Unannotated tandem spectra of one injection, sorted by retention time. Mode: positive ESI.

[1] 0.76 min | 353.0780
#m/z, height [%]
167.0330, 8.4
177.9789, 6.3
187.9809, 7.6
190.8727, 7.6
203.0939, 6.2
206.9335, 6.9
219.0354, 7.7
227.0506, 8.9
232.1167, 6.2
244.8957, 8.2
247.8786, 8.6
248.0038, 8.6
266.9148, 10.0
272.1526, 7.4
274.7989, 6.9
283.0552, 9.4
312.8672, 8.7
324.3272, 7.6
324.9074, 6.4
330.1851, 7.6
331.8632, 10.2
336.8100, 6.7
336.8379, 7.0
341.3342, 8.3
349.8556, 6.6
351.2098, 15.3
351.3705, 8.4
353.0782, 100.0

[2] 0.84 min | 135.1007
#m/z, height [%]
89.0582, 79.1
99.0816, 20.5
100.0794, 31.3
106.0933, 29.3
117.0872, 20.5
118.0658, 27.7
118.1003, 18.5
130.9782, 20.1
135.1007, 100.0

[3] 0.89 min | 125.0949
#m/z, height [%]
97.1127, 6.8
107.0862, 17.1
125.0951, 100.0

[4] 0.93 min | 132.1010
#m/z, height [%]
82.8694, 3.0
85.0662, 11.3
86.0665, 12.0
86.0949, 55.7
87.0935, 13.5
89.0163, 11.6
95.0474, 13.1
97.0619, 5.6
113.0585, 32.1
113.9646, 12.0
114.0569, 12.0
115.0723, 33.2
117.0313, 2.8
121.8606, 12.6
126.1147, 3.4
132.1005, 100.0

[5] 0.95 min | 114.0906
#m/z, height [%]
74.9331, 4.9
85.0635, 4.9
97.0608, 9.6
114.0903, 100.0

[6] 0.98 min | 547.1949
#m/z, height [%]
147.8920, 6.5
149.0959, 7.5
188.0761, 6.5
197.0292, 6.3
206.0449, 6.1
233.0767, 36.8
234.0826, 7.2
276.1811, 7.9
278.9564, 6.6
287.1195, 6.2
289.0967, 7.7
290.1624, 7.8
307.1481, 5.9
307.2352, 9.0
313.1273, 7.2
314.9908, 5.9
321.0810, 6.5
327.7404, 6.9
331.1174, 6.0
337.1060, 100.0
337.1499, 7.5
338.1067, 27.0
339.2511, 6.3
341.0438, 7.5
364.9921, 6.5
365.0984, 7.1
365.1299, 13.8
388.1534, 6.9

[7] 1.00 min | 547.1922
#m/z, height [%]
149.0619, 5.5
199.0968, 6.5
225.0718, 6.1
230.1370, 6.3
231.0335, 5.2
231.0909, 5.5
231.1765, 6.7
233.0771, 23.6
233.1169, 6.7
242.1687, 5.9
254.1518, 5.8
276.0324, 9.3
280.0497, 5.6
285.1423, 5.3
309.1685, 5.3
337.1028, 100.0
337.1928, 5.3
338.1071, 30.1
341.0988, 5.5
349.1194, 5.4
351.1726, 6.4
360.1509, 5.9
375.0636, 6.6
387.0418, 6.5
389.1643, 7.3
399.0654, 5.4
409.1470, 5.4
545.2178, 6.5

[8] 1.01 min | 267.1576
#m/z, height [%]
81.0696, 33.1
83.0486, 41.9
85.0661, 32.6
97.1029, 33.7
99.0459, 39.5
108.0783, 33.1
109.0637, 37.8
117.0935, 33.1
120.0830, 37.2
125.0942, 39.0
131.0805, 33.1
132.0996, 69.2
133.1059, 34.3
134.0696, 33.1
158.0994, 36.0
183.0974, 34.9
191.1101, 36.0
196.1066, 40.7
199.0012, 34.3
199.0797, 33.7
201.0930, 39.0
206.1619, 33.7
209.1230, 41.9
251.0683, 33.1
251.1911, 48.3
255.1479, 39.0
256.9832, 35.5
267.1556, 100.0

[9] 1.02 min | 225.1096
#m/z, height [%]
101.0622, 22.4
105.0346, 44.8
109.0996, 27.9
112.0468, 26.5
114.0866, 32.0
122.0998, 24.2
123.1189, 29.7
127.1088, 25.6
133.0978, 29.7
135.0774, 27.4
140.0762, 22.8
144.1043, 23.7
146.1013, 23.7
151.0758, 36.1
159.9771, 26.0
163.0770, 28.3
165.0886, 27.9
167.0688, 26.9
177.0809, 29.2
177.1364, 27.9
181.8315, 27.4
183.0639, 26.0
185.0758, 23.7
189.1259, 24.2
207.1361, 24.7
209.0741, 36.5
209.1542, 23.3
225.1112, 100.0

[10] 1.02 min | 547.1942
#m/z, height [%]
105.0312, 4.9
133.9040, 6.4
149.0553, 5.7
176.1299, 4.9
199.0041, 5.5
205.1072, 4.8
229.1009, 5.4
233.0780, 16.6
289.0494, 4.9
301.1024, 5.9
309.1790, 4.7
311.0834, 6.2
312.0834, 4.9
323.0431, 6.1
324.1337, 6.4
337.1051, 100.0
338.1091, 30.3
338.1865, 5.2
339.1125, 5.0
347.1797, 7.8
365.1459, 4.9
384.0950, 5.5
385.1476, 5.2
410.1490, 6.0
416.2017, 5.4
449.2136, 4.7
489.1531, 5.0
527.1451, 5.5

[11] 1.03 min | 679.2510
#m/z, height [%]
210.1801, 3.6
210.9935, 4.2
243.0976, 3.8
252.0299, 3.6
253.1704, 3.6
255.0178, 3.4
281.7322, 3.5
295.0964, 3.7
315.1262, 4.0
336.2408, 3.4
337.1045, 41.8
339.1179, 4.1
343.1837, 3.6
364.9987, 3.8
365.0415, 3.8
365.1367, 100.0
366.1382, 20.3
366.1840, 3.9
367.1403, 4.0
367.2209, 4.2
368.1479, 5.8
373.1144, 3.4
397.0706, 4.3
438.1432, 4.2
440.1593, 3.6
502.1105, 4.0
563.1279, 3.9
590.1242, 3.5

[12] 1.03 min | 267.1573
#m/z, height [%]
84.0462, 31.9
98.9826, 40.4
104.1124, 39.2
109.0580, 33.7
127.0764, 34.9
132.1010, 79.5
136.0727, 39.8
141.0873, 31.3
143.0848, 32.5
150.0927, 38.0
151.1100, 35.5
185.0731, 33.7
189.1299, 34.3
191.1048, 39.2
201.0395, 33.1
201.0902, 36.7
207.0734, 39.8
208.1303, 34.3
210.1195, 41.0
211.0975, 31.9
213.1335, 33.7
227.0295, 39.2
232.9865, 38.0
237.0548, 47.6
249.1492, 33.1
264.7172, 45.2
265.1365, 31.9
267.1586, 100.0

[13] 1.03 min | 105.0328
#m/z, height [%]
104.0698, 16.2
104.1063, 18.4
105.0315, 100.0
105.0640, 27.1

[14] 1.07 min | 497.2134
#m/z, height [%]
115.0365, 7.7
152.1238, 7.5
162.0024, 7.7
169.0556, 6.5
169.1693, 6.6
170.0560, 6.5
183.0369, 7.5
183.0946, 8.6
185.0790, 21.8
209.0821, 10.7
223.0974, 7.6
225.0748, 6.5
239.1220, 7.5
250.0551, 9.2
252.1182, 7.7
255.1129, 7.3
297.2720, 6.7
303.1270, 7.2
319.1355, 7.8
327.1147, 6.8
337.1051, 100.0
337.1818, 8.1
338.1067, 32.6
339.1045, 8.5
365.1357, 28.5
395.1200, 7.1
460.1916, 7.5
495.2609, 7.5

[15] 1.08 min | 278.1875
#m/z, height [%]
83.0468, 38.8
87.0782, 31.2
87.0986, 47.6
91.0495, 72.9
105.0332, 34.1
109.0642, 31.2
129.0672, 37.1
136.0713, 68.2
145.0819, 39.4
149.0206, 50.6
165.0527, 40.0
179.0863, 41.8
180.0799, 33.5
189.0423, 32.9
191.0895, 64.7
205.0958, 35.3
217.0860, 35.9
218.1123, 45.3
219.0616, 31.8
219.1381, 34.7
221.0993, 36.5
229.1068, 37.1
233.0701, 32.3
237.0669, 32.9
259.1675, 38.2
260.1495, 100.0
261.0976, 38.2
273.0647, 37.6

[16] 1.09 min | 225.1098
#m/z, height [%]
99.0440, 13.4
100.0435, 15.5
105.0309, 14.4
112.9978, 15.2
114.0866, 16.0
115.0739, 14.2
127.1122, 15.2
135.0797, 16.0
135.0959, 17.3
141.0471, 15.7
143.0681, 14.7
147.0784, 12.9
151.1100, 15.7
163.1125, 16.7
167.0277, 13.7
167.1073, 15.7
168.1059, 19.1
173.1300, 14.2
181.0442, 18.8
181.0870, 15.5
185.0785, 16.2
195.1031, 15.5
197.0906, 15.2
199.0629, 14.7
207.1338, 33.3
208.0959, 13.9
223.0990, 17.3
225.1094, 100.0

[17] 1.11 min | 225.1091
#m/z, height [%]
83.0088, 20.7
83.0830, 23.9
84.0407, 23.0
97.0618, 26.1
98.8798, 21.6
111.0789, 53.2
119.0874, 29.7
137.0995, 21.2
140.1044, 21.2
141.0896, 24.3
143.1050, 33.8
149.0677, 49.1
149.1292, 25.2
150.1073, 27.0
157.1511, 22.1
165.1218, 19.8
167.1073, 19.8
168.0569, 27.0
182.0835, 30.6
186.0696, 26.6
192.0663, 28.4
206.1139, 27.0
207.0219, 34.2
207.1060, 36.0
208.1877, 29.3
209.0838, 25.2
209.1093, 30.2
225.1095, 100.0

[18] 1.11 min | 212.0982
#m/z, height [%]
105.0320, 40.1
109.1016, 4.6
112.9873, 5.6
116.1147, 5.4
129.9699, 4.9
135.0889, 7.5
135.1167, 4.4
149.0591, 100.0
150.0626, 12.3
151.0412, 4.5
151.1124, 7.3
153.0909, 8.8
155.1515, 5.2
156.9742, 4.4
163.0694, 4.4
168.0724, 4.4
169.1177, 4.9
181.0870, 5.1
181.1138, 4.9
193.0455, 7.4
193.1173, 4.7
195.0614, 4.5
195.1053, 8.4
195.1138, 4.9
195.1227, 10.2
196.1123, 4.5
200.0598, 4.6
212.0951, 7.2

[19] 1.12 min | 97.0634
#m/z, height [%]
80.4925, 3.0
94.2795, 35.5
97.0629, 100.0

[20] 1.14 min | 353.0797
#m/z, height [%]
125.0987, 49.1
133.0290, 46.4
143.1061, 47.3
144.1381, 60.0
157.0763, 58.2
159.1023, 62.7
163.0773, 73.6
166.0810, 50.9
170.0858, 52.7
176.1245, 96.4
183.0989, 96.4
187.0497, 64.6
199.0937, 51.8
200.0766, 46.4
204.1801, 50.9
214.0187, 62.7
218.1182, 50.0
244.1494, 51.8
247.0965, 61.8
259.0843, 49.1
292.1703, 48.2
298.1913, 51.8
316.1524, 47.3
332.0692, 52.7
333.0843, 50.0
336.1131, 46.4
351.2110, 100.0
353.0750, 52.7

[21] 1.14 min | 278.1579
#m/z, height [%]
91.0532, 47.2
116.0708, 86.4
117.0698, 52.0
136.0703, 80.0
143.1037, 44.0
147.1121, 55.2
158.1219, 54.4
166.0733, 56.0
167.0713, 46.4
169.0840, 48.0
172.9992, 54.4
176.1219, 48.0
193.1062, 44.8
197.0040, 52.0
197.0816, 46.4
198.1580, 44.0
203.0880, 45.6
205.0872, 44.8
205.1082, 52.0
210.0733, 51.2
214.1429, 82.4
232.1134, 50.4
242.9829, 52.0
243.1208, 52.0
254.0757, 51.2
260.1459, 100.0
261.0429, 44.0
278.1600, 44.8

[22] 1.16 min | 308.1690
#m/z, height [%]
111.0830, 50.3
118.0700, 48.9
124.0559, 56.9
132.0966, 53.3
135.1004, 54.0
139.1038, 42.3
140.0690, 41.6
141.0872, 40.9
143.1109, 44.5
150.1341, 59.1
155.1044, 43.1
171.1452, 40.1
176.0718, 40.1
182.1129, 41.6
183.0369, 54.0
190.0796, 83.9
224.0114, 47.4
225.0569, 40.9
226.1391, 64.9
247.0684, 43.1
248.8745, 40.1
251.1186, 40.9
273.1337, 41.6
278.1103, 41.6
278.9629, 47.4
290.1570, 100.0
291.1654, 47.4
306.1966, 63.5

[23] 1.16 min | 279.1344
#m/z, height [%]
105.0685, 42.4
116.0676, 33.8
122.1020, 39.7
136.0709, 39.1
145.0172, 37.1
149.0221, 41.7
165.0936, 33.1
185.0135, 35.8
197.0779, 39.1
200.1188, 39.1
211.0772, 45.7
213.1124, 33.8
214.1479, 84.8
217.0743, 34.4
221.0904, 42.4
226.1258, 43.0
227.1223, 37.7
233.1351, 41.7
234.1409, 33.1
242.1419, 53.0
243.1192, 58.9
243.1564, 35.8
244.1307, 39.1
260.1482, 64.9
261.1472, 36.4
262.1264, 34.4
263.1304, 42.4
279.1363, 100.0

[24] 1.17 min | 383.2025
#m/z, height [%]
107.0886, 29.2
133.0840, 20.1
152.0645, 20.8
176.1245, 21.6
178.0981, 20.8
183.0996, 36.4
184.1035, 39.0
188.0679, 21.6
198.0517, 26.1
199.1029, 25.0
200.0513, 30.3
204.1233, 20.5
205.0929, 20.1
209.0761, 21.6
211.0926, 29.2
222.0876, 23.9
223.0936, 100.0
225.0748, 34.5
225.1106, 54.5
243.0914, 22.4
249.0972, 23.5
250.1211, 23.1
253.0502, 28.0
257.0725, 25.4
290.0844, 24.6
331.2185, 23.1
381.1380, 29.5
381.2407, 22.4

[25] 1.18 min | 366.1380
#m/z, height [%]
127.0853, 41.2
136.1213, 35.8
154.0614, 37.8
155.0771, 60.8
157.0863, 40.6
160.0751, 41.9
176.0850, 47.3
179.9599, 44.6
183.1010, 66.9
185.0932, 40.6
188.0678, 37.2
188.1469, 40.6
193.0584, 43.2
193.1200, 36.5
203.0427, 38.5
207.0630, 100.0
217.1446, 46.6
223.0933, 38.5
226.1915, 38.5
233.0754, 73.6
234.0891, 39.2
257.0948, 44.6
265.0633, 37.2
267.1613, 47.3
281.1527, 41.9
331.1229, 37.2
333.1351, 40.6
366.1393, 57.4

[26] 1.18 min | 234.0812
#m/z, height [%]
101.0601, 70.2
109.9441, 61.9
114.0462, 59.6
132.1180, 86.9
141.0589, 78.6
143.1061, 64.3
157.0809, 60.7
163.0058, 61.9
167.1073, 95.3
169.0091, 59.6
171.1125, 100.0
176.1272, 92.9
178.0848, 71.4
179.0597, 70.2
181.0807, 69.1
183.0934, 61.9
190.1673, 84.5
190.2194, 66.7
199.0938, 78.6
199.1137, 69.1
202.0412, 80.9
206.0734, 70.2
208.0270, 80.9
211.0599, 61.9
216.1322, 77.4
217.1182, 64.3
219.0116, 59.6
221.0254, 61.9

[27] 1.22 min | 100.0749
#m/z, height [%]
90.5240, 38.1
100.0756, 100.0

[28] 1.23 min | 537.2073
#m/z, height [%]
150.9292, 8.4
155.1144, 8.6
173.0437, 9.2
175.1183, 8.1
186.0750, 10.4
189.0014, 10.1
196.0038, 8.6
197.0795, 8.1
208.0271, 9.6
214.0566, 8.4
215.0583, 8.0
223.0983, 9.0
223.7944, 7.8
225.1098, 16.9
260.1574, 10.7
265.0602, 8.9
307.0994, 7.8
311.2482, 8.0
315.1214, 9.2
333.1969, 8.1
336.1717, 9.6
337.1055, 100.0
338.1074, 39.8
365.1363, 20.6
377.1687, 8.7
385.1906, 12.5
502.6542, 9.0
508.8860, 10.7

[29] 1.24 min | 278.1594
#m/z, height [%]
97.1049, 52.4
99.0816, 52.4
111.0810, 43.4
116.0698, 53.3
119.0462, 45.1
131.0581, 51.7
136.0768, 54.9
150.0660, 43.4
154.0565, 50.0
155.0698, 43.4
159.0979, 56.5
166.0862, 48.4
169.1281, 54.1
180.9720, 50.8
182.0862, 49.2
190.9852, 48.4
191.0813, 45.1
194.1076, 50.8
196.1374, 51.7
203.0371, 49.2
221.1526, 67.2
231.0748, 54.9
233.0685, 43.4
233.1349, 48.4
242.1364, 72.1
257.0917, 44.3
260.1498, 43.4
278.1585, 100.0

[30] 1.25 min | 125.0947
#m/z, height [%]
79.0526, 39.9
106.0277, 29.8
106.9385, 20.6
107.0598, 24.6
107.0831, 45.2
109.0310, 19.4
123.0858, 21.0
125.0955, 100.0

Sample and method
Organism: Homo sapiens
Instrument: maXis
Preparation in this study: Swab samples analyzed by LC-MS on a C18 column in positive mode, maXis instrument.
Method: C18 column, positive mode, maXis
Material: swab, mouth
Dataset: Surferbiome London
